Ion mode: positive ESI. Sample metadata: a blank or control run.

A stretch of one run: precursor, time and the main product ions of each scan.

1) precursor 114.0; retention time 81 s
114.0 (100) / 109.0 (12) / 100.9 (8) / 90.9 (42)

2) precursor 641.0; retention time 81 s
641.2 (9) / 641.0 (100) / 635.5 (6) / 631.5 (9) / 622.0 (6) / 612.0 (6) / 603.0 (7) / 602.0 (37) / 582.0 (9) / 571.9 (7) / 560.0 (6) / 542.0 (14) / 479.7 (5) / 478.0 (15) / 473.0 (5) / 470.1 (5) / 436.0 (10) / 417.0 (5) / 381.1 (5) / 372.0 (6) / 343.9 (6) / 331.0 (6) / 317.5 (6) / 292.9 (8) / 254.9 (12) / 229.0 (6) / 227.9 (11) / 207.9 (6)

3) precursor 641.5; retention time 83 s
641.5 (55) / 637.9 (44) / 625.3 (32) / 622.0 (20) / 621.1 (25) / 602.0 (100) / 590.5 (37) / 582.0 (42) / 544.8 (22) / 540.0 (30) / 518.0 (25) / 481.0 (29) / 478.0 (47) / 436.7 (22) / 417.0 (22) / 403.2 (27) / 348.5 (33) / 339.8 (20) / 333.0 (27) / 317.5 (30) / 311.9 (29) / 295.2 (24) / 266.9 (26) / 244.9 (23) / 212.9 (35) / 202.0 (20) / 187.0 (27) / 144.0 (23)

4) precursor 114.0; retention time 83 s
114.1 (18) / 114.0 (100) / 100.9 (8) / 91.9 (6) / 90.9 (35) / 89.0 (7) / 84.5 (8)

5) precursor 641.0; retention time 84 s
641.3 (6) / 641.0 (100) / 618.0 (6) / 603.0 (10) / 602.0 (47) / 596.1 (8) / 582.0 (7) / 540.0 (10) / 530.8 (6) / 477.0 (7) / 456.0 (5) / 439.7 (6) / 434.0 (7) / 431.9 (6) / 414.9 (7) / 381.1 (6) / 338.0 (9) / 317.5 (10) / 316.5 (5) / 310.5 (6) / 299.0 (7) / 289.8 (6) / 272.8 (6) / 270.0 (7) / 249.9 (8) / 230.9 (7) / 226.0 (6) / 124.0 (7)

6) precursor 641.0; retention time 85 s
641.0 (100) / 631.0 (6) / 622.0 (5) / 621.0 (6) / 603.0 (8) / 602.0 (39) / 579.3 (7) / 572.4 (6) / 568.8 (5) / 542.0 (6) / 540.0 (6) / 522.0 (5) / 500.0 (8) / 499.6 (9) / 456.0 (5) / 345.0 (6) / 337.5 (7) / 335.8 (5) / 330.0 (6) / 316.5 (5) / 314.6 (5) / 290.5 (7) / 288.9 (5) / 286.9 (5) / 250.9 (5) / 227.9 (5) / 217.0 (5) / 158.0 (5)

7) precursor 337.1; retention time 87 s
337.1 (100) / 335.3 (7) / 332.2 (8) / 320.0 (7) / 315.1 (7) / 314.9 (6) / 314.1 (8) / 313.2 (6) / 303.3 (7) / 303.1 (12) / 292.9 (8) / 275.1 (7) / 272.9 (5) / 265.3 (9) / 253.1 (6) / 236.9 (6) / 212.2 (8) / 197.1 (7) / 167.9 (8) / 158.9 (5) / 156.9 (8) / 109.1 (8)

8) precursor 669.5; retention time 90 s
667.0 (18) / 658.6 (12) / 650.0 (8) / 648.0 (10) / 643.6 (9) / 641.0 (8) / 634.2 (11) / 623.1 (18) / 623.0 (20) / 622.0 (100) / 609.2 (8) / 603.0 (12) / 602.0 (32) / 583.6 (8) / 510.8 (8) / 506.8 (17) / 459.0 (10) / 441.1 (8) / 420.0 (8) / 414.0 (9) / 394.0 (23) / 369.5 (10) / 328.5 (8) / 287.9 (14) / 274.9 (8) / 269.9 (9) / 218.0 (9) / 203.9 (8)

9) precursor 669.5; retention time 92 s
667.1 (8) / 667.0 (11) / 658.5 (7) / 657.0 (9) / 651.9 (7) / 649.5 (7) / 641.0 (13) / 631.9 (7) / 623.1 (6) / 623.0 (11) / 622.0 (100) / 605.9 (9) / 602.0 (11) / 588.8 (11) / 582.0 (11) / 544.7 (6) / 498.0 (7) / 458.0 (9) / 456.0 (7) / 447.8 (9) / 372.0 (7) / 361.0 (7) / 352.0 (15) / 311.9 (8) / 276.8 (9) / 246.9 (10) / 246.9 (7) / 215.0 (6)

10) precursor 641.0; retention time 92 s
641.0 (100) / 604.0 (14) / 603.0 (13) / 602.0 (30) / 585.0 (13) / 583.0 (15) / 582.0 (17) / 579.9 (15) / 574.1 (17) / 570.7 (12) / 543.0 (14) / 540.8 (21) / 531.0 (12) / 523.0 (12) / 518.0 (13) / 415.9 (14) / 351.0 (11) / 348.5 (21) / 318.5 (18) / 311.0 (12) / 289.9 (13) / 270.9 (14) / 228.9 (15) / 212.9 (13) / 209.9 (14) / 209.0 (18) / 204.9 (15) / 159.0 (11)

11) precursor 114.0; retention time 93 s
114.1 (4) / 114.0 (100) / 109.0 (11) / 101.5 (5) / 100.9 (21) / 90.9 (35) / 85.1 (5)

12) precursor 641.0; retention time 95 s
641.0 (55) / 638.9 (9) / 631.0 (9) / 629.8 (7) / 622.1 (7) / 603.0 (27) / 602.8 (8) / 602.0 (100) / 583.0 (6) / 582.0 (7) / 542.0 (7) / 538.0 (14) / 520.0 (7) / 502.9 (7) / 394.0 (7) / 393.9 (7) / 393.0 (11) / 372.0 (12) / 340.4 (7) / 335.0 (8) / 327.5 (8) / 327.2 (7) / 324.8 (7) / 311.9 (6) / 309.5 (8) / 307.5 (12) / 290.0 (6) / 187.0 (9)

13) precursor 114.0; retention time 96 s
114.1 (5) / 114.0 (3) / 114.0 (100) / 111.5 (3) / 110.5 (3) / 109.0 (4) / 103.5 (4) / 100.9 (15) / 90.9 (58) / 82.0 (3)

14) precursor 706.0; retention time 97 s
706.0 (35) / 673.5 (7) / 645.0 (14) / 644.0 (100) / 636.7 (7) / 622.0 (15) / 603.0 (8) / 602.0 (9) / 583.0 (6) / 562.0 (6) / 558.0 (6) / 498.0 (6) / 491.8 (6) / 432.9 (6) / 416.0 (6) / 376.8 (7) / 376.8 (6) / 374.0 (8) / 347.0 (7) / 334.0 (7) / 333.0 (7) / 327.5 (6) / 321.9 (9) / 290.0 (7) / 247.9 (7) / 228.9 (6) / 207.0 (8) / 201.0 (7)

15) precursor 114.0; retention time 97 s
114.0 (100) / 100.9 (28) / 99.0 (4) / 90.9 (62)

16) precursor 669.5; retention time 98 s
668.0 (8) / 667.5 (13) / 667.0 (18) / 660.5 (6) / 658.0 (25) / 657.8 (8) / 649.0 (7) / 641.5 (10) / 641.0 (18) / 640.0 (7) / 624.0 (6) / 623.0 (15) / 622.0 (100) / 621.2 (6) / 602.0 (9) / 589.8 (6) / 589.8 (7) / 576.3 (6) / 542.1 (8) / 532.8 (6) / 520.0 (8) / 476.0 (7) / 473.0 (6) / 393.1 (7) / 392.0 (6) / 352.0 (10) / 290.0 (7) / 245.9 (8)

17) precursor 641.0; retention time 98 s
641.0 (100) / 638.0 (9) / 623.0 (6) / 620.0 (13) / 618.0 (7) / 604.0 (6) / 603.1 (7) / 602.0 (54) / 598.8 (8) / 597.9 (6) / 582.0 (15) / 580.0 (7) / 562.0 (7) / 542.0 (6) / 537.7 (7) / 512.9 (9) / 456.0 (13) / 444.8 (9) / 439.9 (11) / 416.0 (12) / 415.9 (8) / 404.3 (6) / 372.0 (6) / 369.7 (7) / 338.0 (11) / 290.0 (6) / 228.9 (8) / 162.1 (8)

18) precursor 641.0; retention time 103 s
641.0 (100) / 638.0 (8) / 612.1 (7) / 603.6 (6) / 603.0 (10) / 602.0 (71) / 583.0 (6) / 581.0 (6) / 543.0 (6) / 542.0 (10) / 540.0 (10) / 522.0 (9) / 518.0 (18) / 487.0 (5) / 479.0 (5) / 478.0 (6) / 469.7 (5) / 456.0 (8) / 436.0 (9) / 418.0 (6) / 414.0 (5) / 320.8 (8) / 311.0 (5) / 301.1 (8) / 289.9 (5) / 272.9 (6) / 254.9 (5) / 121.0 (6)

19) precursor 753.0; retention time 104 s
752.9 (8) / 751.0 (11) / 750.0 (8) / 748.0 (10) / 731.9 (31) / 731.0 (22) / 729.9 (100) / 727.9 (13) / 713.9 (13) / 711.9 (23) / 709.9 (10) / 706.0 (13) / 622.0 (29) / 613.2 (9) / 602.0 (10) / 562.0 (8) / 556.7 (9) / 540.0 (15) / 538.7 (9) / 376.5 (10) / 371.0 (9) / 332.0 (9) / 312.0 (11) / 271.0 (9) / 185.0 (8) / 149.0 (9) / 129.1 (15) / 129.0 (8)

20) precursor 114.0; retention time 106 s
114.1 (7) / 114.0 (100) / 109.0 (3) / 100.9 (8) / 99.0 (2) / 98.8 (2) / 95.0 (2) / 90.9 (22)

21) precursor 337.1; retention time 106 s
337.1 (100) / 337.1 (10) / 335.1 (10) / 332.9 (6) / 328.5 (7) / 321.3 (7) / 320.3 (6) / 314.9 (9) / 313.8 (9) / 294.9 (5) / 276.5 (6) / 272.1 (7) / 239.0 (7) / 203.0 (9) / 149.1 (10) / 114.1 (7)

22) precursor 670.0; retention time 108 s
668.0 (12) / 667.0 (26) / 666.0 (7) / 662.0 (9) / 661.5 (8) / 658.5 (8) / 658.0 (13) / 650.0 (12) / 648.0 (8) / 641.0 (32) / 629.1 (7) / 623.0 (20) / 622.0 (100) / 620.9 (11) / 601.9 (11) / 578.9 (7) / 458.0 (7) / 393.3 (7) / 354.0 (9) / 352.0 (7) / 333.0 (10) / 300.0 (10) / 287.9 (17) / 274.9 (8) / 244.9 (7) / 225.9 (7) / 186.0 (7) / 167.9 (8)

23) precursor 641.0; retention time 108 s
641.0 (100) / 632.0 (11) / 622.0 (12) / 621.0 (9) / 620.0 (9) / 602.0 (47) / 582.0 (10) / 579.2 (9) / 562.0 (14) / 543.0 (11) / 528.7 (10) / 523.0 (10) / 518.0 (14) / 513.9 (9) / 459.0 (9) / 434.0 (9) / 374.0 (9) / 372.0 (13) / 359.2 (12) / 355.0 (10) / 308.5 (9) / 276.5 (11) / 274.9 (8) / 267.0 (13) / 247.9 (12) / 209.8 (8) / 205.0 (11) / 124.0 (10)

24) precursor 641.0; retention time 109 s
641.0 (100) / 638.4 (13) / 631.0 (13) / 603.0 (20) / 602.0 (91) / 600.0 (12) / 583.0 (12) / 583.0 (24) / 582.0 (27) / 563.0 (15) / 559.9 (15) / 552.8 (15) / 545.8 (12) / 518.0 (23) / 482.9 (18) / 318.5 (27) / 313.9 (12) / 296.9 (18) / 290.3 (12) / 288.5 (14) / 286.9 (12) / 270.9 (15) / 262.9 (14) / 249.5 (19) / 240.9 (17) / 228.9 (13) / 207.0 (15) / 206.9 (15)

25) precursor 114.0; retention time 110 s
114.1 (4) / 114.0 (4) / 114.0 (100) / 110.4 (3) / 110.3 (3) / 108.0 (5) / 100.9 (22) / 99.0 (5) / 91.0 (6) / 90.9 (42) / 89.0 (4)

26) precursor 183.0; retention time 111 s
178.0 (4) / 160.0 (72) / 154.0 (3) / 151.0 (3) / 149.0 (8) / 143.0 (6) / 142.0 (100) / 141.0 (3) / 131.0 (16) / 128.9 (4) / 118.9 (5) / 117.0 (4) / 116.9 (6) / 114.0 (14) / 113.0 (6) / 102.9 (6) / 100.9 (11) / 98.0 (7) / 97.0 (4) / 90.9 (19) / 89.1 (5) / 88.9 (4)

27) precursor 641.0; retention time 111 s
641.0 (100) / 631.0 (3) / 622.1 (3) / 610.9 (3) / 603.0 (4) / 602.0 (31) / 583.0 (3) / 572.4 (4) / 570.9 (5) / 518.0 (3) / 503.4 (3) / 490.8 (4) / 436.0 (4) / 370.9 (4) / 352.1 (5) / 308.5 (4) / 308.0 (4) / 305.0 (4) / 291.9 (4) / 274.9 (4) / 267.0 (3) / 253.7 (5) / 246.9 (4) / 233.0 (3) / 230.9 (4) / 183.0 (4) / 168.0 (5) / 149.0 (4)

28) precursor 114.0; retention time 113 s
114.1 (12) / 114.0 (100) / 113.9 (4) / 109.0 (15) / 102.5 (8) / 100.9 (19) / 99.0 (7) / 90.9 (32)

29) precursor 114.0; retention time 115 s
114.1 (15) / 114.0 (100) / 109.0 (4) / 100.9 (17) / 90.9 (39) / 88.9 (4)

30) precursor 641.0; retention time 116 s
641.0 (100) / 640.9 (7) / 622.0 (12) / 603.0 (13) / 602.0 (42) / 582.0 (10) / 574.2 (7) / 572.9 (6) / 572.0 (6) / 418.0 (7) / 392.9 (7) / 382.1 (6) / 347.5 (7) / 326.8 (8) / 318.5 (9) / 316.5 (9) / 308.0 (10) / 297.5 (11) / 282.8 (7) / 252.9 (6) / 252.8 (6) / 250.9 (7) / 248.9 (6) / 247.0 (6) / 245.9 (7) / 229.9 (12) / 227.9 (8) / 186.0 (6)

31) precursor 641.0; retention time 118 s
641.0 (100) / 638.0 (4) / 622.7 (4) / 622.0 (8) / 602.0 (30) / 582.0 (6) / 580.7 (7) / 562.0 (9) / 542.0 (6) / 540.0 (5) / 518.0 (7) / 462.1 (5) / 456.0 (7) / 455.9 (5) / 436.7 (5) / 435.8 (5) / 354.0 (4) / 349.0 (5) / 348.5 (6) / 328.0 (5) / 318.5 (8) / 316.5 (5) / 275.0 (5) / 268.9 (5) / 228.9 (5) / 210.9 (4) / 171.0 (5) / 80.9 (5)

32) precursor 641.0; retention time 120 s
641.2 (7) / 641.0 (100) / 638.0 (8) / 622.0 (13) / 618.0 (6) / 603.0 (20) / 602.0 (51) / 597.1 (6) / 596.9 (6) / 582.0 (7) / 574.8 (6) / 570.2 (6) / 559.6 (6) / 544.9 (6) / 542.0 (6) / 518.0 (9) / 461.0 (6) / 460.0 (8) / 393.9 (6) / 371.1 (6) / 317.5 (6) / 309.0 (6) / 271.0 (8) / 267.9 (9) / 254.9 (6) / 245.9 (6) / 196.9 (5) / 168.0 (7)

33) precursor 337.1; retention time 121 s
337.1 (100) / 337.0 (5) / 314.8 (7) / 313.2 (10) / 308.9 (6) / 295.0 (6) / 173.0 (9) / 159.0 (5)

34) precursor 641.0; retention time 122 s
641.3 (7) / 641.0 (100) / 638.0 (7) / 634.7 (7) / 617.0 (12) / 609.3 (6) / 603.0 (6) / 602.0 (46) / 601.9 (6) / 601.0 (7) / 583.0 (6) / 582.0 (20) / 562.0 (7) / 559.8 (9) / 558.0 (6) / 522.0 (8) / 478.0 (14) / 456.0 (11) / 456.0 (11) / 444.8 (7) / 374.9 (6) / 344.8 (10) / 331.9 (6) / 311.0 (6) / 254.9 (9) / 247.9 (13) / 187.0 (6) / 186.0 (6)

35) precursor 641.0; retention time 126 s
641.0 (100) / 622.0 (7) / 618.0 (10) / 604.7 (7) / 603.0 (16) / 602.0 (69) / 584.8 (7) / 518.0 (10) / 488.9 (8) / 480.2 (7) / 478.0 (7) / 434.9 (8) / 373.0 (10) / 358.9 (9) / 346.0 (9) / 339.0 (7) / 311.9 (7) / 309.5 (7) / 299.5 (10) / 280.5 (10) / 271.0 (8) / 267.9 (10) / 258.5 (8) / 249.0 (7) / 245.9 (7) / 229.0 (6) / 207.0 (7) / 149.9 (7)

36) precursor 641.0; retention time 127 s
641.3 (9) / 641.0 (100) / 604.0 (11) / 603.0 (12) / 602.0 (49) / 582.0 (15) / 573.2 (10) / 558.7 (11) / 542.0 (12) / 538.0 (12) / 536.7 (14) / 518.0 (14) / 478.9 (9) / 454.0 (9) / 443.9 (9) / 436.0 (10) / 429.9 (9) / 355.0 (9) / 354.0 (10) / 350.9 (14) / 330.0 (9) / 328.5 (11) / 290.0 (10) / 267.0 (15) / 239.1 (12) / 223.9 (11) / 212.9 (13) / 192.0 (9)

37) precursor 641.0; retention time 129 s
641.0 (100) / 633.6 (9) / 629.1 (10) / 622.0 (7) / 616.0 (6) / 603.0 (11) / 602.0 (60) / 582.0 (9) / 581.0 (6) / 580.0 (7) / 542.0 (7) / 539.0 (7) / 519.0 (6) / 518.0 (11) / 478.0 (7) / 476.0 (6) / 340.7 (7) / 328.9 (11) / 315.0 (7) / 308.5 (8) / 297.0 (10) / 253.9 (10) / 250.9 (6) / 247.9 (7) / 228.0 (6) / 227.1 (9) / 212.9 (8) / 79.0 (7)

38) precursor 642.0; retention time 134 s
641.8 (19) / 623.1 (14) / 618.0 (14) / 611.8 (16) / 603.0 (29) / 602.1 (15) / 602.0 (100) / 582.0 (16) / 571.6 (14) / 568.7 (17) / 548.8 (17) / 542.0 (27) / 540.0 (29) / 518.9 (16) / 518.0 (21) / 499.3 (21) / 498.0 (21) / 483.5 (14) / 479.0 (14) / 458.0 (13) / 436.0 (13) / 394.4 (14) / 380.9 (18) / 290.9 (18) / 285.9 (16) / 268.9 (27) / 192.0 (16) / 149.0 (19)

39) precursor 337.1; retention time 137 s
337.1 (100) / 315.1 (6) / 313.2 (12) / 309.1 (5) / 291.1 (6) / 270.9 (13) / 250.9 (5) / 239.9 (6) / 231.0 (6) / 224.1 (6) / 221.0 (6) / 212.8 (6) / 197.9 (6) / 168.9 (7) / 159.8 (5) / 157.1 (8)

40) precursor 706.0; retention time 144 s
706.3 (7) / 706.0 (19) / 688.8 (5) / 687.7 (5) / 686.8 (5) / 675.0 (4) / 645.0 (24) / 644.0 (100) / 641.0 (4) / 626.8 (4) / 622.0 (18) / 602.0 (18) / 598.5 (6) / 541.0 (7) / 539.8 (4) / 520.0 (6) / 517.3 (4) / 481.6 (4) / 478.0 (6) / 457.9 (5) / 453.9 (4) / 452.8 (6) / 427.0 (5) / 396.0 (6) / 391.5 (5) / 375.3 (4) / 338.1 (4) / 301.0 (5)

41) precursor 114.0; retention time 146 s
114.1 (4) / 114.0 (100) / 102.9 (4) / 100.9 (12) / 90.9 (77) / 86.1 (4)

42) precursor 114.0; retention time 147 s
114.1 (2) / 114.0 (100) / 102.8 (3) / 100.9 (21) / 92.5 (5) / 90.9 (24)

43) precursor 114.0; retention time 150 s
114.1 (6) / 114.1 (4) / 114.0 (3) / 114.0 (100) / 101.9 (2) / 100.9 (10) / 93.5 (3) / 92.0 (2) / 90.9 (43) / 89.9 (2) / 84.0 (2)

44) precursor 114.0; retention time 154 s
114.0 (100) / 109.0 (8) / 103.5 (2) / 101.9 (2) / 100.9 (28) / 100.5 (3) / 90.9 (47)

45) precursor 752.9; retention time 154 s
736.0 (11) / 731.9 (16) / 729.9 (100) / 728.0 (9) / 727.9 (14) / 713.9 (10) / 711.9 (21) / 711.9 (16) / 709.9 (12) / 627.9 (8) / 622.0 (15) / 602.0 (26) / 582.0 (19) / 570.6 (9) / 562.0 (12) / 540.0 (13) / 478.0 (16) / 422.0 (8) / 411.6 (9) / 377.9 (8) / 352.0 (8) / 332.9 (14) / 309.0 (8) / 290.0 (8) / 287.9 (8) / 283.9 (8) / 269.9 (8) / 209.0 (9)

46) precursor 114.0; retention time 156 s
114.3 (6) / 114.0 (7) / 114.0 (99) / 109.0 (6) / 100.9 (21) / 94.0 (11) / 90.9 (100) / 89.9 (12) / 79.1 (9)

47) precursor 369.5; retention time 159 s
367.3 (7) / 357.5 (32) / 348.5 (100) / 347.5 (27) / 340.0 (6) / 339.0 (11) / 338.5 (98) / 337.5 (18) / 328.5 (13) / 327.5 (7) / 319.0 (7) / 318.5 (13) / 317.5 (8) / 311.9 (6) / 308.1 (8) / 307.5 (9) / 306.5 (9) / 298.5 (7) / 297.5 (25) / 288.9 (9) / 288.5 (12) / 282.0 (9) / 268.9 (6) / 254.9 (6) / 243.9 (6) / 237.1 (6) / 135.0 (7) / 119.0 (6)

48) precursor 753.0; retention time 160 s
732.9 (10) / 731.9 (20) / 730.9 (12) / 729.9 (100) / 712.0 (12) / 711.9 (9) / 709.9 (16) / 691.9 (15) / 622.0 (12) / 617.3 (9) / 602.0 (33) / 582.0 (11) / 540.0 (22) / 520.0 (18) / 478.0 (10) / 474.0 (10) / 452.7 (10) / 392.8 (10) / 382.1 (9) / 341.2 (9) / 332.9 (9) / 332.0 (12) / 270.9 (10) / 265.9 (9) / 254.9 (11) / 167.9 (13) / 144.9 (12) / 129.1 (10)

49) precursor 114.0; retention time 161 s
114.1 (3) / 114.0 (100) / 111.5 (3) / 111.0 (4) / 110.5 (4) / 109.0 (3) / 104.0 (4) / 101.5 (7) / 100.9 (14) / 100.0 (3) / 94.5 (4) / 91.0 (3) / 90.9 (43) / 90.0 (7) / 89.5 (3) / 86.0 (4)

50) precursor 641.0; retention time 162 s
641.0 (100) / 623.0 (6) / 622.0 (11) / 604.0 (7) / 603.0 (9) / 602.0 (46) / 582.0 (12) / 562.0 (9) / 561.0 (8) / 547.7 (7) / 523.0 (7) / 522.0 (8) / 502.8 (7) / 441.9 (7) / 441.0 (7) / 418.0 (7) / 394.0 (17) / 372.0 (16) / 349.8 (9) / 348.0 (9) / 327.5 (7) / 312.9 (6) / 307.0 (8) / 303.0 (7) / 288.9 (7) / 288.5 (7) / 287.5 (9) / 152.9 (6)

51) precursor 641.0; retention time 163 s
641.0 (100) / 638.8 (6) / 627.2 (8) / 624.5 (8) / 622.0 (9) / 616.9 (5) / 602.0 (27) / 593.2 (10) / 585.8 (8) / 562.0 (6) / 560.2 (7) / 542.0 (6) / 540.0 (10) / 482.5 (10) / 478.0 (6) / 449.9 (5) / 374.0 (5) / 372.0 (5) / 326.9 (6) / 311.9 (6) / 308.5 (6) / 268.9 (7) / 252.8 (6) / 244.9 (5) / 229.0 (6) / 209.0 (5) / 179.5 (7) / 89.1 (6)
